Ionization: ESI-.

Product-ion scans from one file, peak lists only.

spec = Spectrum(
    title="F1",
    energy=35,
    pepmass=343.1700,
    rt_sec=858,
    peak_list=[(113.0324, 0.843), (157.0265, 0.297), (175.0387, 0.302), (193.0510, 0.616), (252.8507, 0.114), (271.0061, 0.328), (283.1434, 0.193), (284.0782, 0.280), (325.1573, 1.000), (326.1607, 0.120)]
)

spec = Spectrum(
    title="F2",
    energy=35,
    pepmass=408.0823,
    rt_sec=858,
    peak_list=[(170.9960, 0.198), (175.0382, 0.151), (190.9878, 0.158), (231.0156, 0.085), (232.0334, 0.082), (233.0023, 0.791), (350.1179, 0.778), (351.1212, 0.137), (372.1017, 1.000), (373.1056, 0.147)]
)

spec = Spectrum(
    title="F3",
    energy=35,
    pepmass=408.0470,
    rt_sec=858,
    peak_list=[(170.9825, 0.193), (175.0242, 0.164), (190.9724, 0.179), (230.9965, 0.089), (232.9830, 0.841), (341.1238, 0.093), (350.0878, 0.829), (351.0908, 0.136), (372.0696, 1.000), (373.0731, 0.139)]
)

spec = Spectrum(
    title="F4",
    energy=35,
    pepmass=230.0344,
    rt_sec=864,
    peak_list=[(96.9686, 0.283), (108.0551, 0.051), (150.0696, 1.000), (151.0732, 0.074), (170.0073, 0.052), (184.9672, 0.020), (185.9015, 0.030), (187.0242, 0.122), (211.1535, 0.019), (213.1330, 0.028)]
)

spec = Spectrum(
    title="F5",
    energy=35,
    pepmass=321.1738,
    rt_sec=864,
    peak_list=[(138.0665, 0.373), (174.9701, 0.148), (184.0763, 0.680), (253.9955, 0.208), (259.1671, 1.000), (260.1705, 0.145), (263.1259, 0.114), (276.9201, 0.364), (277.1795, 0.362), (303.1612, 0.467)]
)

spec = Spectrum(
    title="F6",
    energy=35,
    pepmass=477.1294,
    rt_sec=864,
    peak_list=[(175.0245, 0.169), (238.8909, 0.123), (301.0716, 0.581), (301.1068, 0.213), (301.1649, 0.123), (301.8868, 0.221), (379.1612, 0.106), (387.9226, 0.135), (431.9282, 0.122), (432.0720, 1.000)]
)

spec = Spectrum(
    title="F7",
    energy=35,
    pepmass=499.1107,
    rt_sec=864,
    peak_list=[(212.0017, 0.014), (323.0087, 0.018), (379.1604, 1.000), (380.1637, 0.141), (383.1317, 0.072), (401.1423, 0.299), (402.1458, 0.037), (424.1032, 0.026), (432.0718, 0.039), (481.0991, 0.078)]
)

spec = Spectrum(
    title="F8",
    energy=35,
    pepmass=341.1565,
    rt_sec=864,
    peak_list=[(95.0229, 0.085), (113.0346, 1.000), (114.0384, 0.046), (157.0292, 0.039), (165.1074, 0.166), (175.0411, 0.507), (298.0786, 0.042), (323.1439, 0.329), (323.1914, 0.211), (324.1944, 0.042)]
)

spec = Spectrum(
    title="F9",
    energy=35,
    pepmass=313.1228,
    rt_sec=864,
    peak_list=[(85.0374, 0.067), (95.0227, 0.136), (99.0180, 0.037), (113.0349, 1.000), (114.0385, 0.035), (175.0413, 0.320), (221.1004, 0.086), (269.1549, 0.518), (270.1592, 0.063), (295.1101, 0.064)]
)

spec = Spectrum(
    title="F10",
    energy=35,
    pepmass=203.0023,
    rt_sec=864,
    peak_list=[(117.0686, 0.037), (123.0483, 1.000), (124.0459, 0.089), (130.0634, 0.028), (139.0370, 0.016), (157.1197, 0.034), (159.0891, 0.012), (159.8509, 0.014), (160.0816, 0.031), (185.1139, 0.010)]
)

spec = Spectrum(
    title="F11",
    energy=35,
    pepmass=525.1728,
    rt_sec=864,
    peak_list=[(175.0395, 0.042), (193.0674, 0.283), (194.0713, 0.021), (349.1241, 1.000), (350.1280, 0.101), (457.1083, 0.020), (479.0942, 0.014), (507.1594, 0.078), (508.1634, 0.011)]
)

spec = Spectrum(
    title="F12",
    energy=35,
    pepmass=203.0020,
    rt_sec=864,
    peak_list=[(79.9574, 0.066), (80.9652, 0.039), (117.0685, 0.100), (123.0482, 0.934), (124.0459, 0.085), (130.0634, 0.082), (132.0790, 0.025), (139.0369, 0.016), (157.1197, 0.021), (160.0730, 1.000)]
)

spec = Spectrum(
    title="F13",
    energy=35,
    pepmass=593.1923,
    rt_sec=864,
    peak_list=[(212.0021, 0.182), (227.9361, 0.162), (417.1434, 0.826), (418.1467, 0.148), (473.8823, 0.141), (494.7547, 0.261), (495.2231, 0.163), (504.1461, 0.123), (548.1347, 0.209), (550.1506, 1.000)]
)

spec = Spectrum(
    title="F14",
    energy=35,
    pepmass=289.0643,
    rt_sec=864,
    peak_list=[(96.9670, 0.028), (179.0861, 0.028), (208.0789, 0.030), (209.0994, 1.000), (210.0406, 0.019), (210.1034, 0.090), (245.0694, 0.015), (259.0505, 0.709), (260.0541, 0.058), (271.1793, 0.020)]
)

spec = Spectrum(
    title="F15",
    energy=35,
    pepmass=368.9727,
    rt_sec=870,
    peak_list=[(172.9425, 1.000), (173.8717, 0.014), (173.9099, 0.014)]
)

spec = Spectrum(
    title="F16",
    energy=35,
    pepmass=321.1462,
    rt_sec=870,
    peak_list=[(138.0555, 0.328), (172.9909, 0.484), (174.9555, 0.169), (184.0610, 0.469), (241.0718, 0.234), (253.9738, 0.445), (259.1448, 1.000), (276.8962, 0.377), (277.1556, 0.297), (303.1347, 0.459)]
)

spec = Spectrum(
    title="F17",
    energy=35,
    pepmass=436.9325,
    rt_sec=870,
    peak_list=[(203.0014, 0.045), (216.9092, 0.061), (232.8740, 0.096), (261.0377, 0.045), (261.0759, 0.061), (299.8890, 0.048), (369.0814, 0.040), (390.7697, 0.038), (400.9548, 1.000), (401.9540, 0.165)]
)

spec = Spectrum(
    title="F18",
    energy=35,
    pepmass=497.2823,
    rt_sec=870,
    peak_list=[(173.0034, 0.128), (319.2177, 0.263), (321.1224, 0.156), (321.2334, 0.344), (421.2579, 0.214), (429.2125, 0.176), (437.2545, 0.848), (438.2589, 0.146), (479.2689, 1.000), (480.2732, 0.166)]
)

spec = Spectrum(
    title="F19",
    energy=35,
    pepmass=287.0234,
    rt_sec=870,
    peak_list=[(207.0659, 1.000), (208.0693, 0.093), (218.8670, 0.010), (243.9130, 0.017), (269.1393, 0.033)]
)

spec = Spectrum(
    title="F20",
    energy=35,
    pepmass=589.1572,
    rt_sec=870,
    peak_list=[(187.0066, 1.000), (212.0018, 0.104), (347.9604, 0.105), (379.1603, 0.779), (380.1639, 0.090), (383.1314, 0.181), (401.1422, 0.314), (520.7880, 0.086), (520.8676, 0.128), (571.1446, 0.118)]
)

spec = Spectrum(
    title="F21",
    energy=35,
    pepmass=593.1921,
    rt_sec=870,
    peak_list=[(212.0018, 0.162), (227.9357, 0.138), (454.0182, 0.600), (473.8824, 0.165), (494.7547, 0.418), (495.2235, 0.210), (504.1452, 0.142), (524.7911, 0.132), (548.1342, 0.213), (550.1501, 1.000)]
)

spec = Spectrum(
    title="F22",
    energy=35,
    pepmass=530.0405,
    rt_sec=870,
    peak_list=[(325.9030, 0.071), (354.9773, 0.041), (355.1027, 0.023), (432.0717, 0.090), (433.0757, 0.027), (450.0283, 0.173), (451.0310, 0.020), (485.0953, 0.108), (512.0285, 1.000), (513.0338, 0.266)]
)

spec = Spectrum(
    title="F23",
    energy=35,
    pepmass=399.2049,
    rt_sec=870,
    peak_list=[(113.0359, 0.117), (157.0300, 0.144), (175.0422, 0.260), (193.0545, 0.476), (205.1437, 0.243), (257.1048, 0.244), (330.9762, 0.521), (339.1782, 0.111), (381.1920, 1.000), (382.1959, 0.113)]
)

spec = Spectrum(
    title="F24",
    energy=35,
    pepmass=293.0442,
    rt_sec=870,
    peak_list=[(202.0134, 0.025), (229.0393, 1.000), (230.0430, 0.075), (236.1152, 0.014), (257.1275, 0.024), (278.0189, 0.027)]
)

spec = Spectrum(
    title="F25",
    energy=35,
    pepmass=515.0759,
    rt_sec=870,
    peak_list=[(339.0134, 0.033), (379.1605, 0.016), (446.7860, 0.040), (446.8443, 0.064), (447.2225, 0.037), (447.7803, 0.012), (497.0640, 1.000), (498.0672, 0.147)]
)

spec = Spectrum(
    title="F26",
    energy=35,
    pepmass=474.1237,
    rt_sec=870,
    peak_list=[(158.0369, 0.110), (175.0245, 0.098), (187.0067, 0.085), (212.0020, 0.089), (297.1704, 0.044), (298.0903, 0.100), (299.0925, 0.041), (334.0691, 1.000), (335.0730, 0.151), (354.9781, 0.095)]
)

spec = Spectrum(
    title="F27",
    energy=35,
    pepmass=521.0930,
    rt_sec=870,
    peak_list=[(383.1323, 0.076), (401.1423, 0.659), (401.1807, 0.123), (402.1454, 0.089), (441.7177, 0.050), (452.8018, 0.255), (452.8614, 0.064), (501.0858, 0.123), (503.0810, 1.000), (504.0839, 0.129)]
)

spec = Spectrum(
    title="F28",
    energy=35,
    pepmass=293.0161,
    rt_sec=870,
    peak_list=[(201.9938, 0.023), (229.0171, 1.000), (230.0204, 0.064), (236.0923, 0.031), (257.1027, 0.011), (277.9921, 0.027)]
)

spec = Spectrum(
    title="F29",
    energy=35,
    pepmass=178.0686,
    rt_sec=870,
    peak_list=[(133.9499, 1.000), (135.0631, 0.010), (135.0992, 0.015)]
)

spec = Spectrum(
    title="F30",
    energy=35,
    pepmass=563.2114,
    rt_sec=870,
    peak_list=[(187.0064, 0.050), (319.1906, 0.102), (342.9643, 0.044), (374.8050, 0.097), (387.1782, 0.251), (464.8513, 0.101), (495.1856, 0.058), (495.2223, 1.000), (496.2258, 0.185), (517.2045, 0.068)]
)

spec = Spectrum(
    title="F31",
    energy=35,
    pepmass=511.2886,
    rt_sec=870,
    peak_list=[(227.1396, 0.130), (322.9208, 0.195), (335.0116, 0.077), (335.0758, 0.128), (397.2447, 0.109), (402.8768, 0.085), (465.1428, 0.237), (477.2343, 0.270), (494.2610, 1.000), (495.2640, 0.211)]
)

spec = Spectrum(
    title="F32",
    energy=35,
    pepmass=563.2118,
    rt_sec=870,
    peak_list=[(193.0349, 0.014), (319.1910, 0.110), (320.1944, 0.022), (387.1785, 0.243), (388.1818, 0.035), (495.2230, 1.000), (496.2263, 0.180), (517.2048, 0.065), (518.2078, 0.011)]
)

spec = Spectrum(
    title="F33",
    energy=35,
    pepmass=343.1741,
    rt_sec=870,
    peak_list=[(113.0366, 0.490), (157.0305, 0.129), (167.0524, 0.275), (175.0428, 0.135), (193.0550, 0.123), (252.8549, 0.268), (255.1295, 0.197), (283.1467, 0.297), (300.0087, 0.121), (325.1616, 1.000)]
)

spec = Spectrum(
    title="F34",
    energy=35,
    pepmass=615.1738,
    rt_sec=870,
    peak_list=[(212.0016, 0.013), (294.9737, 0.151), (319.1911, 0.024), (439.1405, 1.000), (440.1438, 0.136), (495.2230, 0.068), (496.2267, 0.012), (516.7361, 0.032), (517.2048, 0.020), (597.1886, 0.011)]
)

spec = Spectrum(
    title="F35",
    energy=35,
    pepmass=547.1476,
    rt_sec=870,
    peak_list=[(187.0064, 0.043), (216.9087, 0.037), (273.8843, 0.025), (306.9559, 0.132), (370.9499, 0.029), (427.0279, 0.033), (427.1963, 1.000), (428.1996, 0.177), (449.1059, 0.056), (504.0397, 0.034)]
)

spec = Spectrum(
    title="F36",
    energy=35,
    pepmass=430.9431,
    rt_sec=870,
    peak_list=[(172.9908, 0.097), (231.9915, 0.022), (233.9863, 0.018), (304.9796, 0.017), (308.9053, 0.048), (350.9853, 1.000), (351.9885, 0.133), (384.9366, 0.576), (385.9395, 0.069), (392.9285, 0.030)]
)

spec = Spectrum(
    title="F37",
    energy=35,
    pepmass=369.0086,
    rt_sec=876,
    peak_list=[(172.9215, 1.000), (173.8294, 0.016), (173.9289, 0.013)]
)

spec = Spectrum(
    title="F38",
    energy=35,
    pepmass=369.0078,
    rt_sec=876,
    peak_list=[(172.9423, 1.000), (173.8900, 0.016), (173.9327, 0.014)]
)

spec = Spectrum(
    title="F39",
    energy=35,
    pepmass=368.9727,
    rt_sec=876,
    peak_list=[(172.9012, 1.000), (173.9004, 0.013), (173.9215, 0.015)]
)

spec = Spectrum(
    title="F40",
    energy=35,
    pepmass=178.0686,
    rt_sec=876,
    peak_list=[(133.9288, 1.000), (134.9440, 0.044), (134.9628, 0.017)]
)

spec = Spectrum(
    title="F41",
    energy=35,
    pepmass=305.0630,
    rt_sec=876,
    peak_list=[(96.9692, 0.030), (101.0339, 0.131), (123.0568, 0.063), (163.0919, 0.068), (174.9726, 0.074), (175.0036, 0.012), (207.0859, 0.099), (223.0823, 0.063), (225.0980, 1.000), (226.1017, 0.092)]
)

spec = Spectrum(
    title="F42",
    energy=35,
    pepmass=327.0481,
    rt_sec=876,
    peak_list=[(309.0037, 1.000), (309.9478, 0.120)]
)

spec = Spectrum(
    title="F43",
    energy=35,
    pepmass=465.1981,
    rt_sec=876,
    peak_list=[(175.0239, 0.079), (289.1650, 0.814), (290.1680, 0.085), (369.1547, 0.099), (387.1661, 0.084), (403.1965, 0.497), (405.1762, 0.372), (429.1756, 0.077), (447.1866, 1.000), (448.1898, 0.140)]
)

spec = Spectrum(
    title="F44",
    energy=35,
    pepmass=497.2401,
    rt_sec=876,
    peak_list=[(172.9907, 0.196), (305.0331, 0.117), (306.0365, 0.116), (402.9090, 0.228), (414.9940, 0.183), (416.9939, 1.000), (417.0938, 0.150), (417.9946, 0.274), (429.0820, 0.487), (479.2282, 0.131)]
)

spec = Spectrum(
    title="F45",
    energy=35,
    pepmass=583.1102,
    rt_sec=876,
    peak_list=[(187.0066, 1.000), (212.0020, 0.092), (385.0215, 0.194), (395.0953, 0.340), (407.0774, 0.701), (503.1971, 0.156), (514.7718, 0.086), (514.8329, 0.124), (515.2706, 0.346), (548.0385, 0.271)]
)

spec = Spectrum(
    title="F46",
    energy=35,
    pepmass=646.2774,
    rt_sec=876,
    peak_list=[(471.2919, 0.060), (528.2403, 0.028), (548.0200, 0.022), (556.2726, 0.552), (557.2766, 0.091), (600.2665, 0.035), (601.2739, 0.716), (602.2813, 1.000), (603.2845, 0.089)]
)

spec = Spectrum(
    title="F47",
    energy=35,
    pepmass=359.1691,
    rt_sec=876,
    peak_list=[(113.0353, 0.807), (173.0073, 0.046), (175.0416, 0.649), (183.1202, 0.647), (184.1237, 0.053), (193.0538, 1.000), (249.0095, 0.089), (291.9113, 0.085), (293.0033, 0.342), (342.1422, 0.048)]
)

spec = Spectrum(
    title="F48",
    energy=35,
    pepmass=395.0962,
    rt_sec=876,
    peak_list=[(154.9956, 0.012), (175.0242, 0.015), (193.0349, 0.052), (193.0841, 0.044), (201.0527, 0.039), (218.9965, 0.017), (219.0634, 1.000), (220.0668, 0.078), (276.0906, 0.015)]
)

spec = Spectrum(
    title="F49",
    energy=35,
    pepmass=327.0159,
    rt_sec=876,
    peak_list=[(267.1345, 0.013), (309.0047, 1.000), (310.0079, 0.111)]
)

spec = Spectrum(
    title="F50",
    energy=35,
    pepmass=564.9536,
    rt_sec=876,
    peak_list=[(172.9905, 0.037), (368.9713, 1.000), (369.9743, 0.096)]
)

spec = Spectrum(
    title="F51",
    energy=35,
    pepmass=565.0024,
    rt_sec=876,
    peak_list=[(173.0040, 0.026), (369.0027, 1.000), (370.0061, 0.110)]
)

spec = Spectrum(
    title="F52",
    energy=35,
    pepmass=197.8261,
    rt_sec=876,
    peak_list=[(127.0623, 0.613), (135.9138, 0.263), (140.0588, 0.551), (151.0745, 0.245), (152.9085, 0.563), (153.1057, 0.325), (154.0758, 1.000), (160.8564, 0.324), (162.8536, 0.945), (169.0880, 0.180)]
)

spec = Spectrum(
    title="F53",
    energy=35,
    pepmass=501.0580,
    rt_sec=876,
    peak_list=[(173.0039, 0.107), (287.0465, 0.016), (305.0584, 1.000), (306.0620, 0.098), (309.0305, 0.072), (327.0426, 0.216), (328.0460, 0.020), (407.0068, 0.050)]
)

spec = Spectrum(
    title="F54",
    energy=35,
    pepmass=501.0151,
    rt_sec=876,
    peak_list=[(172.9907, 0.111), (287.0229, 0.018), (305.0331, 1.000), (306.0363, 0.090), (309.0045, 0.072), (327.0150, 0.211), (328.0182, 0.019), (406.9721, 0.051), (432.9065, 0.018), (432.9401, 0.018)]
)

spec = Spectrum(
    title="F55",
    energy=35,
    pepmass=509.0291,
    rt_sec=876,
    peak_list=[(187.0066, 0.044), (332.9953, 1.000), (333.0257, 0.039), (333.2067, 0.031), (333.9983, 0.076), (389.7696, 0.181), (412.0045, 0.048), (429.1035, 0.058), (440.8280, 0.042), (462.9579, 0.028)]
)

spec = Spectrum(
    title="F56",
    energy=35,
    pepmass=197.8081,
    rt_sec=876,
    peak_list=[(127.0508, 0.084), (135.9016, 0.094), (140.0460, 0.102), (151.0609, 0.106), (152.8947, 0.372), (153.0918, 0.172), (154.0617, 0.167), (160.8418, 0.333), (162.8388, 1.000), (179.1071, 0.081)]
)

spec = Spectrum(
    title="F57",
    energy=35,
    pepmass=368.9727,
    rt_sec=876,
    peak_list=[(172.9486, 1.000)]
)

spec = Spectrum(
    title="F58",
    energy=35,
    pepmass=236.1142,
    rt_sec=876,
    peak_list=[(88.0472, 0.875), (101.9491, 0.234), (145.9431, 1.000), (147.0576, 0.457), (148.0609, 0.037), (149.0734, 0.160), (164.0858, 0.178), (178.0664, 0.026), (192.1198, 0.168), (193.1039, 0.984)]
)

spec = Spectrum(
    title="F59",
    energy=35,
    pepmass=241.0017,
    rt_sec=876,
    peak_list=[(124.0186, 0.027), (146.8820, 0.018), (160.0550, 0.015), (173.0072, 1.000), (174.0110, 0.066), (179.1241, 0.026), (182.0451, 0.024), (197.1367, 0.057), (197.9110, 0.016), (223.1183, 0.017)]
)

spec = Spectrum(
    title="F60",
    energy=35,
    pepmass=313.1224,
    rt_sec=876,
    peak_list=[(85.0368, 0.066), (95.0221, 0.136), (113.0343, 1.000), (114.0378, 0.034), (116.9389, 0.113), (173.0070, 0.274), (175.0407, 0.316), (233.0669, 0.058), (245.9980, 0.060), (295.1094, 0.056)]
)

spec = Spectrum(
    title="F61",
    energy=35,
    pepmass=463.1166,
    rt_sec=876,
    peak_list=[(172.9907, 1.000), (173.9944, 0.045), (244.9208, 0.026), (266.0669, 0.026), (324.9705, 0.030), (337.9550, 0.030), (368.9588, 0.029), (383.0441, 0.073), (383.9603, 0.057), (417.9109, 0.043)]
)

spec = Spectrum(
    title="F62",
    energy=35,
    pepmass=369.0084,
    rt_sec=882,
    peak_list=[(172.9963, 1.000), (173.8999, 0.013), (174.0326, 0.017)]
)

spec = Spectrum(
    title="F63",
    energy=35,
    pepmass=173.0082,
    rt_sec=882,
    peak_list=[(79.9721, 0.224), (93.0665, 1.000), (93.9850, 0.010), (109.0337, 0.023), (109.0862, 0.010), (111.0229, 0.032), (129.9374, 0.011)]
)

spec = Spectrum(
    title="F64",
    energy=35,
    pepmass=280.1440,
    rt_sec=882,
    peak_list=[(116.0803, 0.308), (119.0592, 0.135), (136.0873, 0.049), (163.0531, 0.072), (174.0913, 0.225), (180.0813, 0.177), (186.8715, 0.161), (236.1492, 1.000), (237.1532, 0.101), (243.8114, 0.055)]
)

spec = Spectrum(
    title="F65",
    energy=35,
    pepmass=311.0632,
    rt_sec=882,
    peak_list=[(160.8557, 0.018), (173.0064, 0.059), (174.9711, 0.023), (218.9266, 0.056), (230.9538, 0.028), (231.0981, 1.000), (232.0824, 0.033), (232.1019, 0.097), (242.9653, 0.061), (264.9110, 0.028)]
)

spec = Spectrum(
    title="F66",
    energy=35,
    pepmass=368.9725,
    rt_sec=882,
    peak_list=[(172.9909, 1.000), (173.9944, 0.037)]
)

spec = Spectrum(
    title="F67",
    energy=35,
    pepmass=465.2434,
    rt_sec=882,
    peak_list=[(175.0431, 0.115), (289.1945, 0.909), (290.1689, 0.102), (290.1979, 0.091), (387.2035, 0.089), (403.2364, 0.602), (405.2160, 0.380), (447.2306, 1.000), (447.2668, 0.118), (448.2348, 0.137)]
)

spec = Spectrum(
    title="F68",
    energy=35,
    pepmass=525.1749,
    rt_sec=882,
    peak_list=[(173.0077, 0.151), (175.0413, 0.105), (193.0690, 0.674), (349.1257, 1.000), (350.1292, 0.110), (445.1908, 0.072), (479.0006, 0.079), (479.1257, 0.143), (507.0312, 0.165), (507.1614, 0.201)]
)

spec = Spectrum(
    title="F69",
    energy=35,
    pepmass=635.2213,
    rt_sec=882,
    peak_list=[(534.0708, 0.325), (589.1940, 0.979), (590.1972, 0.221), (591.1884, 0.091), (592.1948, 0.140), (598.1056, 0.087), (598.1926, 1.000), (599.1950, 0.840), (600.1957, 0.183), (617.0135, 0.298)]
)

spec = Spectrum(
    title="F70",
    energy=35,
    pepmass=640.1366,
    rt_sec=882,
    peak_list=[(358.9755, 0.183), (447.0277, 0.402), (464.0302, 0.178), (491.0540, 0.169), (535.0801, 1.000), (551.0750, 0.186), (552.0824, 0.300), (561.1401, 0.838), (579.1064, 0.227), (582.1296, 0.988)]
)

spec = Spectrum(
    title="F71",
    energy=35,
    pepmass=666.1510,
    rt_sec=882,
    peak_list=[(534.0706, 0.099), (564.1171, 0.089), (578.0968, 0.262), (579.0999, 0.046), (608.1438, 0.068), (622.1228, 1.000), (623.1261, 0.175), (628.1533, 0.144), (629.1564, 0.055), (630.1520, 0.085)]
)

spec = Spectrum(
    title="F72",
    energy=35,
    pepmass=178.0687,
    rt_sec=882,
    peak_list=[(133.9901, 1.000), (133.9947, 0.144)]
)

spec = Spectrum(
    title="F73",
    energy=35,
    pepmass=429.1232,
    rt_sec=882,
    peak_list=[(113.0338, 0.125), (173.0073, 0.083), (175.0379, 0.072), (175.0421, 0.430), (253.0711, 0.182), (253.0753, 1.000), (253.1692, 0.080), (254.0783, 0.191), (360.9419, 0.058), (369.0058, 0.058)]
)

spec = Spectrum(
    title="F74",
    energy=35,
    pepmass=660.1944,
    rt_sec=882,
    peak_list=[(527.1792, 0.278), (528.1826, 0.048), (542.1665, 0.171), (543.1685, 0.036), (570.1973, 1.000), (571.2041, 0.162), (603.1544, 0.048), (615.1951, 0.691), (616.1982, 0.144), (624.1599, 0.051)]
)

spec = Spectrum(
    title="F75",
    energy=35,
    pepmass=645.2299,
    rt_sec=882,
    peak_list=[(325.9034, 0.024), (576.8026, 0.014), (599.2227, 1.000), (600.2261, 0.182), (601.2160, 0.015)]
)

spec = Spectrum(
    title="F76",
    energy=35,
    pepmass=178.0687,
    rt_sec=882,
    peak_list=[(134.0435, 1.000), (134.9807, 0.011)]
)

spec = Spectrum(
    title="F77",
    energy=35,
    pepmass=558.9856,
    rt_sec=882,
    peak_list=[(384.9693, 0.144), (385.9726, 0.014), (479.0193, 1.000), (480.0227, 0.173), (495.2657, 0.036), (513.0789, 0.011)]
)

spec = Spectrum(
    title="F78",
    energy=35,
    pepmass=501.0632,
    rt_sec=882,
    peak_list=[(173.0093, 0.116), (287.0518, 0.015), (305.0638, 1.000), (306.0673, 0.099), (309.0357, 0.062), (327.0478, 0.219), (328.0510, 0.018), (407.0118, 0.055), (432.9487, 0.043), (432.9816, 0.024)]
)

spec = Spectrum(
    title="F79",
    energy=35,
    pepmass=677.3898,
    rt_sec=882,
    peak_list=[(473.0542, 0.017), (501.3413, 0.015), (559.3514, 0.017), (601.3659, 0.021), (617.3618, 0.155), (618.3659, 0.034), (659.3757, 1.000), (660.3792, 0.200)]
)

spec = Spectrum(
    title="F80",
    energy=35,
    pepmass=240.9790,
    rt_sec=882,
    peak_list=[(124.0067, 0.041), (160.0399, 0.020), (172.9400, 0.031), (172.9909, 1.000), (173.9946, 0.056), (179.1073, 0.021), (195.9127, 0.020), (197.1179, 0.087), (197.8921, 0.015), (223.0974, 0.026)]
)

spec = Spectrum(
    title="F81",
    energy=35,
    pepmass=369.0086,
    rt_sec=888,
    peak_list=[(172.9504, 1.000), (173.8858, 0.015), (173.9635, 0.019)]
)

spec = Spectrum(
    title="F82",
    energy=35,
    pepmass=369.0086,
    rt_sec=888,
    peak_list=[(172.9103, 1.000), (173.9062, 0.020), (173.9432, 0.018)]
)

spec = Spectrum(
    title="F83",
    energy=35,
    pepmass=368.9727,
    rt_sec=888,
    peak_list=[(172.9617, 1.000), (173.9194, 0.014), (173.9360, 0.014)]
)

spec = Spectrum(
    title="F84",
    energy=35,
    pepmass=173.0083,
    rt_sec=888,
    peak_list=[(79.9109, 0.208), (93.0175, 1.000), (108.9893, 0.023), (109.0701, 0.019)]
)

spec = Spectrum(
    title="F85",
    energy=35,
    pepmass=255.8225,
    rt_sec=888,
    peak_list=[(162.8387, 0.068), (193.9669, 0.025), (217.8499, 0.018), (219.8452, 1.000), (220.8449, 0.064), (228.9486, 0.027)]
)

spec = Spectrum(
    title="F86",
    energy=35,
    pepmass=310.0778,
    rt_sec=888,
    peak_list=[(125.8825, 0.025), (150.0677, 0.073), (172.0212, 0.038), (177.0118, 0.146), (204.0946, 0.026), (214.0356, 1.000), (215.0395, 0.064), (231.0856, 0.092), (252.0662, 0.081), (267.0190, 0.078)]
)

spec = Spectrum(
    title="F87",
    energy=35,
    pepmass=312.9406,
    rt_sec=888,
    peak_list=[(116.9407, 0.444), (173.0089, 1.000), (232.0837, 0.064), (233.1780, 0.175), (245.1175, 0.105), (251.1902, 0.256), (267.1011, 0.049), (269.2024, 0.050), (277.1716, 0.158), (295.1838, 0.630)]
)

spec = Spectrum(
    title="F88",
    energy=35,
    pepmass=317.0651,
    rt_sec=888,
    peak_list=[(193.0799, 0.019), (193.1370, 0.016), (237.0376, 1.000), (237.9973, 0.100)]
)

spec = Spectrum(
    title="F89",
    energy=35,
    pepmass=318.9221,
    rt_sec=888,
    peak_list=[(172.9907, 1.000), (173.9948, 0.053), (174.9565, 0.027), (191.1112, 0.024), (237.0764, 0.101), (238.0808, 0.161), (238.9264, 0.030), (251.8229, 0.025), (274.8815, 0.075), (274.9021, 0.031)]
)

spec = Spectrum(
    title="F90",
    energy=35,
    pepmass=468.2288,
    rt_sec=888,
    peak_list=[(173.0047, 0.139), (175.0381, 0.187), (231.1576, 0.042), (275.1517, 0.093), (292.1799, 0.953), (293.1830, 0.126), (401.1816, 0.087), (401.2128, 0.084), (439.1987, 0.390), (451.1997, 1.000)]
)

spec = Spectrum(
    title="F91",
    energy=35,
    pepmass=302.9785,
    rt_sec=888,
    peak_list=[(173.0077, 1.000), (174.0114, 0.048), (180.9296, 0.054), (223.0135, 0.154), (223.0823, 0.015), (224.0169, 0.011), (245.1160, 0.011), (256.9681, 0.174), (257.9714, 0.010)]
)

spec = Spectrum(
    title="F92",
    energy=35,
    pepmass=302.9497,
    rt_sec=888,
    peak_list=[(172.9909, 1.000), (173.9945, 0.044), (180.9121, 0.055), (222.9921, 0.152), (223.0606, 0.012), (256.9435, 0.173)]
)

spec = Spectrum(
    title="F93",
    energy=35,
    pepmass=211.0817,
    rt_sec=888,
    peak_list=[(69.0411, 0.341), (99.0182, 0.190), (111.0557, 0.103), (115.0510, 0.159), (123.0932, 1.000), (124.0967, 0.058), (149.0750, 0.087), (151.0545, 0.047), (167.0872, 0.730), (193.0690, 0.490)]
)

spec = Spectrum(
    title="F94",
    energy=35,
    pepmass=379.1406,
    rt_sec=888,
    peak_list=[(113.0359, 0.249), (160.0689, 0.013), (175.0422, 0.223), (188.0665, 0.011), (203.0913, 1.000), (204.0949, 0.099), (242.9675, 0.024), (310.9612, 0.020), (317.1334, 0.018), (361.1279, 0.011)]
)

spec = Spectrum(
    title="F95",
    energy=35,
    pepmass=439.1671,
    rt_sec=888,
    peak_list=[(135.0593, 0.307), (173.0091, 0.213), (175.0427, 0.515), (242.0374, 0.136), (263.1187, 0.645), (302.9792, 0.257), (311.1079, 0.530), (358.9633, 0.184), (359.0566, 0.165), (370.9730, 1.000)]
)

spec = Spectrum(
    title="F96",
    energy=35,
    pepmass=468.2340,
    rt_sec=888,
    peak_list=[(175.0435, 0.199), (275.1568, 0.090), (292.1851, 1.000), (293.1884, 0.125), (401.1248, 0.147), (401.2212, 0.059), (432.0568, 0.055), (433.0638, 0.060), (439.2036, 0.391), (451.2047, 0.966)]
)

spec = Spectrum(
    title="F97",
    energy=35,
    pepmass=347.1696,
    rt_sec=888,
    peak_list=[(113.0366, 0.284), (157.0307, 0.118), (171.1203, 1.000), (173.0092, 0.106), (175.0429, 0.218), (193.0552, 0.113), (274.9815, 0.093), (285.1629, 0.197), (328.2088, 0.109), (329.1568, 0.417)]
)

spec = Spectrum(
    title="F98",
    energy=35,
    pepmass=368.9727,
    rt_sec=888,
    peak_list=[(172.9780, 1.000)]
)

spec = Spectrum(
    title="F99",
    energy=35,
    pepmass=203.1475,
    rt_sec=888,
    peak_list=[(123.0556, 0.030), (155.1215, 0.031), (157.1373, 1.000), (158.1406, 0.068), (159.1068, 0.057), (160.0671, 0.063), (161.0753, 0.097), (184.8931, 0.092), (185.1348, 0.049), (188.0648, 0.054)]
)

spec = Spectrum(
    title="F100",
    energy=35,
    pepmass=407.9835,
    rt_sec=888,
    peak_list=[(132.0448, 0.014), (172.9908, 0.078), (212.0017, 1.000), (213.0053, 0.072)]
)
